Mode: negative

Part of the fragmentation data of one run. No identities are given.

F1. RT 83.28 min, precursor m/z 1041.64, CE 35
- vs [>50%]: 631.21 857.17
- m [5-20%]: 545.11 632.37 858.02 982.99

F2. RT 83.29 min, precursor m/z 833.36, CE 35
- vs [>50%]: 599.31
- s [20-50%]: 600.34
- m [5-20%]: 504.70 589.87 591.89 611.02 676.65 757.92 776.89
- w [<5%]: 340.84

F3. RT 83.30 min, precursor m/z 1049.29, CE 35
- vs [>50%]: 668.10 709.92
- s [20-50%]: 507.01
- m [5-20%]: 524.70 669.13 711.11 727.88
- w [<5%]: 698.60 830.20 898.45

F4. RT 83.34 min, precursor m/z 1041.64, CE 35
- vs [>50%]: 631.16 857.22
- m [5-20%]: 545.25 587.14 685.90

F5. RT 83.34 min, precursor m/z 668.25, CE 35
- vs [>50%]: 262.00 447.06 608.23
- s [20-50%]: 405.05 448.16 610.81 611.71 625.16
- m [5-20%]: 425.11 592.69

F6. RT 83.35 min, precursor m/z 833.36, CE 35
- vs [>50%]: 599.32
- m [5-20%]: 404.83 591.67 600.35 788.59
- w [<5%]: 553.68 797.94

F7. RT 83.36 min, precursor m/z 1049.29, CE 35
- vs [>50%]: 668.23 710.04
- m [5-20%]: 465.29 507.04 524.95 625.83 669.31 711.07 727.95 829.13

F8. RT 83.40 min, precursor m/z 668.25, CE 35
- vs [>50%]: 262.08 447.09 608.82
- s [20-50%]: 464.79 610.85 626.01
- m [5-20%]: 263.12 405.11 447.81 651.11

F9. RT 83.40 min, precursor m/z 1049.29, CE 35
- vs [>50%]: 668.13 709.89
- s [20-50%]: 727.88
- m [5-20%]: 322.07 507.00 524.50 525.10 626.11 710.83 1003.05

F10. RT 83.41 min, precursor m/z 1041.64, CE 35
- vs [>50%]: 631.16 857.29
- m [5-20%]: 800.66 856.64
- w [<5%]: 669.75 798.10 1004.17

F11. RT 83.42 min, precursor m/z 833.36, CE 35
- vs [>50%]: 599.23
- s [20-50%]: 589.85 600.26
- m [5-20%]: 591.89 774.96 790.81
- w [<5%]: 460.92 587.89 773.90

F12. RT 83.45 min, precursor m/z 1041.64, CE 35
- vs [>50%]: 631.22 857.20
- m [5-20%]: 545.32 587.02 796.50
- w [<5%]: 724.89

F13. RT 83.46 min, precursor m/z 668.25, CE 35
- vs [>50%]: 262.04 446.95
- s [20-50%]: 306.89 405.00 611.79 626.02
- m [5-20%]: 365.92 368.83 448.00 568.44

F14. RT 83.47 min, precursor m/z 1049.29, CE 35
- vs [>50%]: 709.95
- s [20-50%]: 668.17
- m [5-20%]: 465.00 506.79 524.73 669.07 711.00 727.82 919.14 1002.14

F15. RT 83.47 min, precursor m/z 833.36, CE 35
- vs [>50%]: 599.40
- s [20-50%]: 600.49
- m [5-20%]: 438.01 589.69 591.99
- w [<5%]: 452.97 534.14 590.30 590.93 788.14

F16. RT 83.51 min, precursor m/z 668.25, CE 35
- vs [>50%]: 262.01 447.08
- s [20-50%]: 405.03 448.20 465.22 610.61 611.93 626.14
- m [5-20%]: 202.31 220.01

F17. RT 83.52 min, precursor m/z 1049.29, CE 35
- vs [>50%]: 710.02
- s [20-50%]: 464.95 668.05
- m [5-20%]: 507.23 508.19 524.60 525.31 710.83 727.78 810.36

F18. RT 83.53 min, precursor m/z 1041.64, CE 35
- vs [>50%]: 631.25 857.31
- m [5-20%]: 369.90
- w [<5%]: 371.00

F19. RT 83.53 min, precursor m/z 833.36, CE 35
- vs [>50%]: 599.32
- s [20-50%]: 600.31
- m [5-20%]: 589.77 591.72 753.16
- w [<5%]: 402.57 590.99

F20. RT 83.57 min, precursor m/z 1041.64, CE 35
- vs [>50%]: 631.15 857.19
- m [5-20%]: 545.40 1022.53
- w [<5%]: 587.30

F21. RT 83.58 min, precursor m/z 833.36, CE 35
- vs [>50%]: 599.30
- s [20-50%]: 590.01
- m [5-20%]: 340.85 460.96 591.12 592.02 600.45 746.21 797.94 814.42

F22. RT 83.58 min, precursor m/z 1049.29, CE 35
- vs [>50%]: 668.08 710.09
- s [20-50%]: 524.78 711.09
- m [5-20%]: 465.15 506.86 625.74 728.00 829.33 968.73

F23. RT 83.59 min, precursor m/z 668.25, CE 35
- vs [>50%]: 262.13 447.03
- s [20-50%]: 276.35 405.13 600.87 626.26
- m [5-20%]: 305.08 429.19 448.06 611.81

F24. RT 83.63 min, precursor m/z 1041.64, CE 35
- vs [>50%]: 631.32 857.29
- m [5-20%]: 586.94

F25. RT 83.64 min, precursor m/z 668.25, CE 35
- vs [>50%]: 262.12 405.13 446.95 626.24
- s [20-50%]: 608.65
- m [5-20%]: 262.98 304.92 307.10 406.00 466.11

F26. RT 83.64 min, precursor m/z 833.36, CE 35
- vs [>50%]: 599.39
- s [20-50%]: 590.04 600.33
- m [5-20%]: 404.07 611.85 775.17
- w [<5%]: 341.06 462.76 553.30 788.94

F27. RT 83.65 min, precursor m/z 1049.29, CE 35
- vs [>50%]: 668.22 710.14
- m [5-20%]: 433.30 465.09 524.57 625.97 711.21 727.77 886.92 932.85

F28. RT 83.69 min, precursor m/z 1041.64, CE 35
- vs [>50%]: 631.22 857.35
- m [5-20%]: 452.32 545.33 546.30 629.58 636.22 668.09
- w [<5%]: 405.11 430.30

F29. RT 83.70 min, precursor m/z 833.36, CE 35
- vs [>50%]: 599.21
- s [20-50%]: 589.89
- m [5-20%]: 463.02 548.11 600.55 711.12 774.69
- w [<5%]: 590.97 719.30 801.79

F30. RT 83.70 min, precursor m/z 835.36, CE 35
- vs [>50%]: 599.29
- m [5-20%]: 462.89 591.81 600.31 611.99 778.29
- w [<5%]: 464.99 601.35 613.64 672.31

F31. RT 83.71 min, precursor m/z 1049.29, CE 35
- vs [>50%]: 668.10 709.94
- s [20-50%]: 727.79
- m [5-20%]: 465.10 507.11 525.05 625.59 669.02 708.88 710.91

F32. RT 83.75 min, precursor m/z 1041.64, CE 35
- vs [>50%]: 631.18
- s [20-50%]: 857.21
- w [<5%]: 452.27 480.91 781.37 796.85 798.70

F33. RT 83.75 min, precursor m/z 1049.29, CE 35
- vs [>50%]: 668.12 709.99
- s [20-50%]: 524.68
- m [5-20%]: 507.04 668.98 728.00 934.17 956.05 969.23 1003.32

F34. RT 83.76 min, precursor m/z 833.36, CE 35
- vs [>50%]: 599.41 600.56
- s [20-50%]: 589.91
- m [5-20%]: 340.74 461.08 591.00 592.28 598.65 731.13 775.32

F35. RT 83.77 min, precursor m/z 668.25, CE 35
- vs [>50%]: 261.95 446.96
- s [20-50%]: 464.95 599.33 626.12
- m [5-20%]: 276.12 405.33 406.23 650.27 658.89

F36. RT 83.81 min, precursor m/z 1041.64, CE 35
- vs [>50%]: 631.08 857.30
- m [5-20%]: 858.01 981.25
- w [<5%]: 545.57

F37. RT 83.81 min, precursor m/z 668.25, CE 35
- vs [>50%]: 262.10 447.10
- s [20-50%]: 244.06 405.16 465.06 608.94 610.95 626.10
- m [5-20%]: 196.05 245.23

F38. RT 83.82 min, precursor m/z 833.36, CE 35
- vs [>50%]: 599.41
- s [20-50%]: 589.57 600.47
- m [5-20%]: 460.76 590.34 591.93 611.82
- w [<5%]: 270.21 304.95 584.63

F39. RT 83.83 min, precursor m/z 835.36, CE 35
- vs [>50%]: 599.31
- s [20-50%]: 600.42
- m [5-20%]: 590.03 591.95 601.57 766.65
- w [<5%]: 342.98 803.30 833.51

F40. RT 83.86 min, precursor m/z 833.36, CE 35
- vs [>50%]: 599.26
- m [5-20%]: 589.93 591.98 600.58

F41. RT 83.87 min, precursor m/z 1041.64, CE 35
- vs [>50%]: 631.22 857.31
- m [5-20%]: 545.34 996.86 1004.90
- w [<5%]: 691.84 777.32 858.18

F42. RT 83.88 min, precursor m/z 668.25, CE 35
- vs [>50%]: 262.09 447.19 608.51
- s [20-50%]: 610.80
- m [5-20%]: 202.03 387.35 448.06 464.87 564.61 609.36

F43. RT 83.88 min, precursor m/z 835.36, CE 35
- vs [>50%]: 599.34
- s [20-50%]: 600.33
- m [5-20%]: 591.91 601.16
- w [<5%]: 340.50 594.13 676.90 776.57

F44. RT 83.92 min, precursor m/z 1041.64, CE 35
- vs [>50%]: 631.27 857.19
- m [5-20%]: 545.17 546.32 632.42 862.82
- w [<5%]: 855.43

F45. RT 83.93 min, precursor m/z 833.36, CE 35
- vs [>50%]: 599.32
- s [20-50%]: 600.33
- m [5-20%]: 340.80 589.76 775.90
- w [<5%]: 474.00 591.10 597.23

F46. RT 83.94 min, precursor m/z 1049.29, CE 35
- vs [>50%]: 667.99 710.07
- s [20-50%]: 524.70
- m [5-20%]: 465.19 506.88 668.69 669.36 711.13 727.98 1001.41

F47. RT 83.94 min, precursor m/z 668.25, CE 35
- vs [>50%]: 447.15
- s [20-50%]: 202.08 261.90 448.17 464.91 608.49
- m [5-20%]: 244.15 304.00 399.17 626.20

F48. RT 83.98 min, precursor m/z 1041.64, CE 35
- vs [>50%]: 631.20 857.20
- m [5-20%]: 544.90
- w [<5%]: 818.70 848.61 857.98 859.23

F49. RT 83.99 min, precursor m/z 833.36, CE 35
- vs [>50%]: 599.18
- s [20-50%]: 589.84 600.28
- m [5-20%]: 553.33 590.90

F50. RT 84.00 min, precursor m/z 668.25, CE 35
- vs [>50%]: 447.05
- s [20-50%]: 262.03 405.18 465.21
- m [5-20%]: 203.10 305.01 423.39 447.81 626.10 627.20

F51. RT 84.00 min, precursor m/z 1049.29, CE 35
- vs [>50%]: 710.01
- s [20-50%]: 668.12
- m [5-20%]: 465.13 506.61 626.17 728.06 827.37 828.76
- w [<5%]: 507.58 990.74

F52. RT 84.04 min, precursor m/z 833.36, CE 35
- vs [>50%]: 599.25
- s [20-50%]: 589.76 600.52
- m [5-20%]: 591.75 755.14
- w [<5%]: 431.27

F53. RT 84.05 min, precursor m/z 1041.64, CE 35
- vs [>50%]: 631.28 857.19
- m [5-20%]: 545.39 726.80
- w [<5%]: 587.30 949.37

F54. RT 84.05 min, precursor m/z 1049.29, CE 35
- vs [>50%]: 668.14
- s [20-50%]: 710.09
- m [5-20%]: 506.90 524.67 669.21 711.19 727.77
- w [<5%]: 464.95 525.30 804.15

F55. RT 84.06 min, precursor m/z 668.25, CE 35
- vs [>50%]: 447.06
- s [20-50%]: 262.06
- m [5-20%]: 405.13 449.28 461.26 464.89 465.79 507.26 551.16 627.10

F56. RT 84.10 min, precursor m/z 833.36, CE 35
- vs [>50%]: 599.31
- m [5-20%]: 589.92 591.04 591.98 600.28
- w [<5%]: 589.31 641.00

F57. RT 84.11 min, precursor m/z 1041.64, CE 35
- vs [>50%]: 631.13 857.17
- m [5-20%]: 396.18 404.26 545.02 668.29
- w [<5%]: 536.93

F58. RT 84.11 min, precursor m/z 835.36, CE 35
- vs [>50%]: 599.36
- m [5-20%]: 591.93 600.47
- w [<5%]: 601.43

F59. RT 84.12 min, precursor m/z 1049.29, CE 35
- vs [>50%]: 668.04 709.96
- s [20-50%]: 669.11 727.93
- m [5-20%]: 405.27 506.86 524.92 608.25 610.20 626.02

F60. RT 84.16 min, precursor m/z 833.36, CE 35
- vs [>50%]: 599.39 600.44
- s [20-50%]: 589.92
- m [5-20%]: 613.32 698.76 711.96 716.69 787.59 813.95

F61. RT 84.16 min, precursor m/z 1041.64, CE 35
- vs [>50%]: 631.22 857.32
- w [<5%]: 1020.96

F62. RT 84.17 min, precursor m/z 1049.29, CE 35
- vs [>50%]: 668.09 710.12 727.91
- m [5-20%]: 432.89 465.20 524.67 607.98 668.94 710.98 1002.03

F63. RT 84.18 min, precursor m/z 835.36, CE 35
- vs [>50%]: 599.31
- s [20-50%]: 600.55
- m [5-20%]: 591.09 601.65
- w [<5%]: 347.22 462.64 590.29

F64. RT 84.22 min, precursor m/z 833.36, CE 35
- vs [>50%]: 599.38
- s [20-50%]: 589.97 600.63
- m [5-20%]: 590.82

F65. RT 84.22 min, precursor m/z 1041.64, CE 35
- vs [>50%]: 631.10 857.22
- m [5-20%]: 545.52 587.26
- w [<5%]: 295.26

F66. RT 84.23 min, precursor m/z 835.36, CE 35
- vs [>50%]: 599.41
- s [20-50%]: 600.39
- m [5-20%]: 591.87
- w [<5%]: 462.95 589.81 754.01 775.31

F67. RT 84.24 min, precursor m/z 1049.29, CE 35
- vs [>50%]: 524.83 668.06 710.02
- s [20-50%]: 506.83 607.96
- m [5-20%]: 465.30 631.04 727.64 804.46 969.68

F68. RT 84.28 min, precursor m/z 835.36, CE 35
- vs [>50%]: 599.30
- s [20-50%]: 600.29
- m [5-20%]: 340.90 590.15 593.78 601.62
- w [<5%]: 611.07 612.89 614.95

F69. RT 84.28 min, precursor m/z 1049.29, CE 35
- vs [>50%]: 667.97 710.16
- m [5-20%]: 506.93 524.91 625.74 626.86 711.01
- w [<5%]: 727.94

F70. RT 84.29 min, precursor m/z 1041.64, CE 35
- vs [>50%]: 631.30 857.27
- m [5-20%]: 370.05 545.13
- w [<5%]: 552.01 587.27 939.37

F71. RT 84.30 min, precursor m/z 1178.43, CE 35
- vs [>50%]: 506.79 524.84 668.06 709.95
- s [20-50%]: 422.87 608.17 855.00
- m [5-20%]: 508.05 669.27 710.55

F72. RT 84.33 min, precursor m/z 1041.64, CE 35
- vs [>50%]: 631.19
- s [20-50%]: 857.29
- m [5-20%]: 452.18 545.37 587.05 848.94

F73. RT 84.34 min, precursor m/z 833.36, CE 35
- vs [>50%]: 599.32
- m [5-20%]: 590.01 591.91 600.53
- w [<5%]: 304.37 344.70 611.92

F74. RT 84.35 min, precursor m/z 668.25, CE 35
- vs [>50%]: 446.96
- s [20-50%]: 200.06 262.12 404.92 608.84
- m [5-20%]: 201.95 321.55 404.22 447.95 608.23

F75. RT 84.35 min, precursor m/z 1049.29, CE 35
- vs [>50%]: 506.84 668.17 710.04
- s [20-50%]: 524.83 727.80
- m [5-20%]: 465.10 625.85 669.04 1002.08 1006.25

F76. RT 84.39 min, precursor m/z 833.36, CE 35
- vs [>50%]: 599.33
- s [20-50%]: 589.70 600.25
- m [5-20%]: 590.87
- w [<5%]: 591.81 706.57

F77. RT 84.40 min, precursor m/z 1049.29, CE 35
- vs [>50%]: 668.19 709.93
- m [5-20%]: 506.99 524.55 525.74 625.59 669.22 727.14 728.04 828.46

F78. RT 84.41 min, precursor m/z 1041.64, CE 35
- vs [>50%]: 631.30 857.14
- m [5-20%]: 860.67 904.63 963.09 993.88

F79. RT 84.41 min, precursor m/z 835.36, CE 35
- vs [>50%]: 599.35
- s [20-50%]: 600.48
- w [<5%]: 407.05 601.53

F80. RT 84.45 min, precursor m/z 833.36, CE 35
- vs [>50%]: 599.31
- s [20-50%]: 600.39
- m [5-20%]: 589.98 591.81
- w [<5%]: 449.15

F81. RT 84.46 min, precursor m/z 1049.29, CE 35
- vs [>50%]: 709.98 710.91
- s [20-50%]: 667.94 969.31
- m [5-20%]: 507.05 525.01 547.55 608.14 669.10 1019.18

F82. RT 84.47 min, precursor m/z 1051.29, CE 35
- vs [>50%]: 668.17 709.92
- m [5-20%]: 507.05 524.97 669.32 710.96 711.86 727.90 729.06
- w [<5%]: 607.43

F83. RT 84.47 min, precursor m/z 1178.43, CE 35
- vs [>50%]: 608.21 668.14 669.27 709.98
- s [20-50%]: 507.10 931.47 1093.23
- m [5-20%]: 709.24 1078.13

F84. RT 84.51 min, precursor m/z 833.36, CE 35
- vs [>50%]: 599.33
- s [20-50%]: 590.02 600.38
- m [5-20%]: 304.21 591.09

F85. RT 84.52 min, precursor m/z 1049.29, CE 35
- vs [>50%]: 668.12 710.07
- s [20-50%]: 524.82 711.10
- m [5-20%]: 465.35 607.78 624.80 625.75 669.26 846.05

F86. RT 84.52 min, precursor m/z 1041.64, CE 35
- vs [>50%]: 631.45 857.13
- m [5-20%]: 464.55 506.88

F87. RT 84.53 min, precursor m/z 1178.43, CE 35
- vs [>50%]: 668.01 709.98
- s [20-50%]: 524.92
- m [5-20%]: 447.33 465.18 507.13 608.87 669.15 710.93 1157.94

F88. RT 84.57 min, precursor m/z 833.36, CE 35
- vs [>50%]: 599.31 600.06
- m [5-20%]: 592.10 774.94

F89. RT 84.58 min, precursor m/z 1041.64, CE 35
- vs [>50%]: 631.22 856.96
- s [20-50%]: 628.45
- m [5-20%]: 371.20 545.44

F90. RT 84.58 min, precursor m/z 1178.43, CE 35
- vs [>50%]: 668.06 710.27
- s [20-50%]: 506.79
- m [5-20%]: 447.31 464.68 507.96 525.13 608.92 669.17 711.20

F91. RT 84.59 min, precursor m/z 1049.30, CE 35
- vs [>50%]: 668.03 710.05
- s [20-50%]: 464.96
- m [5-20%]: 466.19 506.52 507.19 608.03 728.15 1031.56

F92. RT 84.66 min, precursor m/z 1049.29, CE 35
- vs [>50%]: 668.16 710.13
- m [5-20%]: 464.89 507.10 507.73 524.75 525.95 709.51 728.23 891.21

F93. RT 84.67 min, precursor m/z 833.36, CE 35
- vs [>50%]: 599.19
- s [20-50%]: 600.31
- m [5-20%]: 460.66 589.83 590.80 591.83 612.03 685.00 773.85
- w [<5%]: 462.49

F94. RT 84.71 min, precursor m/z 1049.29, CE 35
- vs [>50%]: 668.18 710.03
- s [20-50%]: 524.87 727.83
- m [5-20%]: 321.59 506.75 607.81 710.69 928.06 1008.44

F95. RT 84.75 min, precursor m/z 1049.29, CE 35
- vs [>50%]: 668.08 710.09
- s [20-50%]: 669.26
- m [5-20%]: 322.99 507.29 608.20 609.38 626.07 727.54 1031.25

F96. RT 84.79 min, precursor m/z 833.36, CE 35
- vs [>50%]: 599.36
- s [20-50%]: 600.16
- m [5-20%]: 460.63 463.11 589.84 591.65 688.57

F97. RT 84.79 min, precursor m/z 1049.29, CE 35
- vs [>50%]: 524.76 668.32 710.18
- s [20-50%]: 526.37 727.98 1002.32
- m [5-20%]: 460.88 711.20 913.12 982.79

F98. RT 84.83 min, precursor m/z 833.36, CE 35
- vs [>50%]: 599.38
- s [20-50%]: 589.81 600.31
- m [5-20%]: 460.97 592.11 773.58
- w [<5%]: 775.02

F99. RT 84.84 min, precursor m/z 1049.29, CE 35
- vs [>50%]: 668.21 709.93
- s [20-50%]: 506.96 524.70 608.37 626.05 727.65
- m [5-20%]: 321.73 422.57 926.47

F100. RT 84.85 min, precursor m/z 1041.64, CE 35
- vs [>50%]: 631.20 857.46
- m [5-20%]: 404.23 587.21 855.28

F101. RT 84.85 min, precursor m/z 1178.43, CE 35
- vs [>50%]: 668.13
- s [20-50%]: 507.03 709.88
- m [5-20%]: 405.22 465.12 508.27 525.04 626.21 669.20 1132.71

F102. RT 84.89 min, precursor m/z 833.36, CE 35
- vs [>50%]: 599.35 600.05
- m [5-20%]: 463.09 589.34 775.09 822.63

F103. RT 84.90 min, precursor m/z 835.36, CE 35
- vs [>50%]: 599.33
- s [20-50%]: 600.30
- m [5-20%]: 462.72 590.05 711.17 766.44 775.06
- w [<5%]: 601.34

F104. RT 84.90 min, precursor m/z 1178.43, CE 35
- vs [>50%]: 668.07 710.08
- s [20-50%]: 465.15 524.72 526.00 625.95
- m [5-20%]: 507.13 711.14 934.70 1077.43

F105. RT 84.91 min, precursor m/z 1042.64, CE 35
- vs [>50%]: 631.16 857.52
- s [20-50%]: 403.81 632.31
- m [5-20%]: 404.45 452.21 473.27 529.38 858.39

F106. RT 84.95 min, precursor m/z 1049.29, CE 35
- vs [>50%]: 710.23
- s [20-50%]: 524.70 668.17
- m [5-20%]: 464.98 507.09 669.27 710.83 728.16 969.04
- w [<5%]: 709.36

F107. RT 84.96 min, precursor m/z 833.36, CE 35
- vs [>50%]: 599.38 600.33
- s [20-50%]: 340.92 590.04 600.93 730.92
- m [5-20%]: 553.56 592.15 787.05

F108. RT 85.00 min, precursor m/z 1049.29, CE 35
- vs [>50%]: 710.09
- s [20-50%]: 524.78 625.81 668.02
- m [5-20%]: 423.18 507.31 608.22 669.01 711.16 727.91
